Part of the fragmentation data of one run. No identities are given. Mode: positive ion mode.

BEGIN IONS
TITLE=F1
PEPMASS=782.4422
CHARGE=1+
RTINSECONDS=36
256.8196 100
254.8226 59
258.8166 39
314.7780 35
372.7367 32
198.8612 29
374.7321 26
196.8642 25
80.9473 22
316.7748 18
312.7808 16
432.6904 15
430.6942 10
370.7397 8
END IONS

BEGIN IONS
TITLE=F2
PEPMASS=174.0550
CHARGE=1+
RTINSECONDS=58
174.0548 100
146.0602 1
END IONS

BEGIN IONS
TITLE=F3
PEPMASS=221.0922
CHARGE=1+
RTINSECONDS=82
175.0861 100
221.0927 54
165.0542 14
179.1061 11
158.0596 10
204.0648 5
130.0649 4
203.0821 3
203.1046 3
157.0756 2
END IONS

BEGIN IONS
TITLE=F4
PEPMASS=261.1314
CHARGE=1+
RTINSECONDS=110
243.1144 100
243.0742 49
217.0956 42
233.1260 39
233.0906 34
217.1319 30
243.1367 29
216.1003 28
118.0852 27
215.0677 27
243.0377 26
187.0740 25
201.1250 24
215.1041 23
END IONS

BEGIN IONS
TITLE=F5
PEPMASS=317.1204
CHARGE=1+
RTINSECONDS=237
317.1205 100
317.1527 12
END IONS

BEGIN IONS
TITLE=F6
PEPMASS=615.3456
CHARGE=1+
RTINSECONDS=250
615.3434 100
614.3411 17
END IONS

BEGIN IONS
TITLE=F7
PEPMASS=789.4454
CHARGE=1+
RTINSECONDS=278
789.4423 100
789.6237 3
END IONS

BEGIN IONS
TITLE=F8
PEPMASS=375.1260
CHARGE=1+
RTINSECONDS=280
375.1241 100
303.1764 1
358.1647 1
358.1273 1
END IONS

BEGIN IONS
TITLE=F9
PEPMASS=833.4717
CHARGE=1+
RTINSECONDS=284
833.4669 100
833.5997 4
833.6637 4
END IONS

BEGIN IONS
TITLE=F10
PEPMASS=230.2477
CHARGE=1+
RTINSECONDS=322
230.2470 100
212.2366 18
END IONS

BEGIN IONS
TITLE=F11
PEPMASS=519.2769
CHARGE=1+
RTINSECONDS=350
519.2758 100
519.1669 16
END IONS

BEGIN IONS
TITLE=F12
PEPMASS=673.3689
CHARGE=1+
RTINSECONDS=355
673.3670 100
176.1063 38
585.3508 34
586.3537 9
234.1120 6
206.1165 5
177.1117 4
156.1013 1
207.1185 1
235.1137 1
216.1013 1
END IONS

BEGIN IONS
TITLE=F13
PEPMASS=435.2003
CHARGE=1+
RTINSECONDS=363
403.1307 100
417.1905 81
357.1658 73
339.1560 73
375.1409 69
391.1708 68
403.1761 58
371.1813 57
311.1629 56
315.1567 52
375.1779 51
301.1405 50
315.1202 46
357.1287 46
END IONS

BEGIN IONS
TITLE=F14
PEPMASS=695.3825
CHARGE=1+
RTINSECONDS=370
695.3805 100
677.2327 4
184.0719 2
545.3168 2
110.0425 2
135.0807 2
634.9542 2
561.8976 2
376.7602 2
END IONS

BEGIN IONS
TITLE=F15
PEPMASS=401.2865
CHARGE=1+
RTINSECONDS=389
401.2855 100
383.1829 2
355.1878 2
175.0959 2
189.1110 2
125.0958 2
341.1722 2
327.1559 2
83.0849 2
111.0803 1
337.1775 1
383.1440 1
369.1679 1
341.1365 1
END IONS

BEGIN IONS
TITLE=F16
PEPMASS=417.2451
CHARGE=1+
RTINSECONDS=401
417.2410 100
385.1637 4
399.1788 4
371.1827 3
399.2184 3
357.1674 3
339.1560 3
297.1473 3
373.1983 3
311.1622 3
325.1768 2
353.1720 2
373.1594 2
355.1871 2
END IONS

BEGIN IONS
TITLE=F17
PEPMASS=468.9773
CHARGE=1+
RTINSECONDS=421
468.9758 100
174.0668 11
169.0125 5
175.0746 5
186.0152 2
326.9502 1
342.0719 1
300.9704 1
324.0611 1
END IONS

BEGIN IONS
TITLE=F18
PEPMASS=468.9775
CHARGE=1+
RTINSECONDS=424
468.9759 100
174.0668 11
169.0124 5
175.0746 5
342.0727 2
186.0151 2
326.9497 1
300.9707 1
219.1373 1
324.0632 1
339.1410 1
327.0470 1
END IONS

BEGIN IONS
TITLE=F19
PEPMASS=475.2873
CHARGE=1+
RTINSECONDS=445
475.2840 100
474.3464 69
475.3479 26
475.1977 3
END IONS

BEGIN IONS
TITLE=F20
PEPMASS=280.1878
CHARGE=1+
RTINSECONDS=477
280.1871 100
END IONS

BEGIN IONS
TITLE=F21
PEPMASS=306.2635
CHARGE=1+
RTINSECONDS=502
260.2006 100
268.2994 95
274.1438 93
288.1962 81
288.1645 64
294.0440 64
260.1701 49
288.1226 48
71.9673 48
274.1783 47
152.0330 46
223.1335 46
152.0004 41
246.1839 40
END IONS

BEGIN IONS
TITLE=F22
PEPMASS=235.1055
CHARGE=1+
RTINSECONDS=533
235.1051 100
151.0383 51
111.0530 21
152.0415 3
END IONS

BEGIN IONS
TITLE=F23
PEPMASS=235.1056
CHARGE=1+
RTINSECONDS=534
235.1052 100
151.0383 47
111.0530 17
152.0416 2
END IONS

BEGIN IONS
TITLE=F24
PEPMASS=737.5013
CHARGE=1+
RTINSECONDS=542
737.4990 100
184.0716 1
END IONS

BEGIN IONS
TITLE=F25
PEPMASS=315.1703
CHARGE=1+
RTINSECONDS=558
315.1698 100
170.0851 64
154.1080 34
186.1643 3
153.1018 3
114.9608 3
283.1136 2
171.0887 2
181.0861 2
END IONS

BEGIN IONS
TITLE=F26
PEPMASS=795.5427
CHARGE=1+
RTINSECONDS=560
795.5392 100
184.0725 1
209.1458 1
END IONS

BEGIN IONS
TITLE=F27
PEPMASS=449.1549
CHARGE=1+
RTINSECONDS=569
426.1371 100
444.1478 70
421.1319 67
403.1214 20
449.1536 13
408.1252 11
383.0951 3
385.1090 3
431.2940 3
365.0848 2
243.0455 2
END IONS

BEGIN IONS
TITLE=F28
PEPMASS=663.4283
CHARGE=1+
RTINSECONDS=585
663.4258 100
184.0724 6
124.9992 2
169.0245 1
89.0589 1
END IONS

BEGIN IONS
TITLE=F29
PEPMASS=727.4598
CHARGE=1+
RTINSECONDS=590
727.4568 100
727.6180 3
END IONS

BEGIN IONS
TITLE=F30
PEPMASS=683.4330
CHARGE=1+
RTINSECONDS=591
683.4304 100
END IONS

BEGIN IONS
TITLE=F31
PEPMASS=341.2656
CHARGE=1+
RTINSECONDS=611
341.2647 100
340.3925 14
341.3940 5
END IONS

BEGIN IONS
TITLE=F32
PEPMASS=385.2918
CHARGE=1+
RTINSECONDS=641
385.1434 100
385.2908 85
384.2790 8
384.1354 7
384.3202 1
384.0013 1
END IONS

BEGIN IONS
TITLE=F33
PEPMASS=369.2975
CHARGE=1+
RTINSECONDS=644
369.2961 100
368.4239 16
369.4265 7
368.1131 1
END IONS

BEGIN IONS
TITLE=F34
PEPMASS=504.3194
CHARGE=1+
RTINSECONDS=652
504.3265 100
89.0596 33
133.0860 26
394.0908 18
486.2586 17
432.4117 17
109.1010 16
382.0858 16
319.0642 16
120.9147 15
383.7349 15
364.7474 14
72.1029 14
74.0101 13
END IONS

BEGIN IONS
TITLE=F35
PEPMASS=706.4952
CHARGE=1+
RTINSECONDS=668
495.2632 100
551.3251 97
607.3855 30
439.1985 11
564.2601 8
283.2625 5
133.0855 5
153.0916 5
89.0591 3
608.0638 3
254.2683 3
162.0078 3
465.4806 3
222.0371 3
END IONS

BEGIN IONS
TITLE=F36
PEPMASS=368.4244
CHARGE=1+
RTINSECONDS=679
368.4231 100
368.1089 19
367.0988 1
END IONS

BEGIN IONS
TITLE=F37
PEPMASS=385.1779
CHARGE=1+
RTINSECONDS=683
385.1778 100
385.2904 19
385.1416 14
384.4157 1
384.1353 1
384.3250 1
END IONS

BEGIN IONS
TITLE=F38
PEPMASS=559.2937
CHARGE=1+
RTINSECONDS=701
559.2924 100
END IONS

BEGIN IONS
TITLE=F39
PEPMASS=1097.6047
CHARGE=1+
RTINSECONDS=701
560.2949 100
561.2975 49
559.2921 49
108.9022 3
824.6238 3
104.0438 3
292.2581 3
179.8619 3
296.9977 3
949.5413 3
649.8762 3
355.2726 3
810.2715 3
180.9907 3
END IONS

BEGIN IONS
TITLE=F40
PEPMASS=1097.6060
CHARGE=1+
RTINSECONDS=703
560.2952 100
559.2913 56
561.2986 54
501.3571 2
939.5574 2
254.0331 2
219.1382 2
END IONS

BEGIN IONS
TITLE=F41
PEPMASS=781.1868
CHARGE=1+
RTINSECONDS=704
781.1829 100
674.5023 2
175.1753 2
691.0751 2
660.4632 2
699.6614 2
723.6312 2
191.9108 2
86.9820 2
183.0613 2
138.8851 2
290.7326 2
280.1253 2
207.8851 2
END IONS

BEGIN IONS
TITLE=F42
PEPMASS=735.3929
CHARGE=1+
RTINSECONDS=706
735.3888 100
615.4362 2
192.1215 1
224.0822 1
602.1272 1
107.1209 1
264.2573 1
165.9681 1
355.7712 1
674.2014 1
END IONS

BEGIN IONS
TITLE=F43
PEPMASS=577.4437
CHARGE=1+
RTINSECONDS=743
577.4459 100
405.2230 40
447.3057 11
325.1601 9
321.1293 9
383.2401 7
493.8168 5
527.1990 5
387.8507 5
95.0847 5
50.9953 5
119.0187 5
289.0908 5
101.0865 5
END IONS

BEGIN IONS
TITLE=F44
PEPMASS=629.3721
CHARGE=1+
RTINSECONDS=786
629.3702 100
END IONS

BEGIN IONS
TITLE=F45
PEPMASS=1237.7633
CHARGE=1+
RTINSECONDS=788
630.3723 100
629.3690 66
631.3739 60
537.2976 9
231.0601 6
497.4308 5
558.4641 5
804.4993 5
586.0568 5
1014.3658 5
285.1256 5
351.2434 5
953.0071 5
1041.0416 5
END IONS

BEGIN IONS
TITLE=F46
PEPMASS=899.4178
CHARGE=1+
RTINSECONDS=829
831.4250 100
555.2170 65
603.2193 45
321.1790 10
270.9848 10
410.2469 7
345.0204 7
510.8868 7
181.9524 6
450.5150 6
763.9534 6
493.4363 6
78.8974 6
250.7563 6
END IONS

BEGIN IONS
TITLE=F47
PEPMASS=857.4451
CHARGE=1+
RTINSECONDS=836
555.2181 100
857.4401 40
629.2333 22
556.2209 18
270.9846 15
347.1939 10
329.0266 8
273.1790 5
630.2370 4
581.2282 3
603.2166 3
288.9954 3
END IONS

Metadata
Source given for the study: environmental samples
MS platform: LTQ Orbitrap Elite
Study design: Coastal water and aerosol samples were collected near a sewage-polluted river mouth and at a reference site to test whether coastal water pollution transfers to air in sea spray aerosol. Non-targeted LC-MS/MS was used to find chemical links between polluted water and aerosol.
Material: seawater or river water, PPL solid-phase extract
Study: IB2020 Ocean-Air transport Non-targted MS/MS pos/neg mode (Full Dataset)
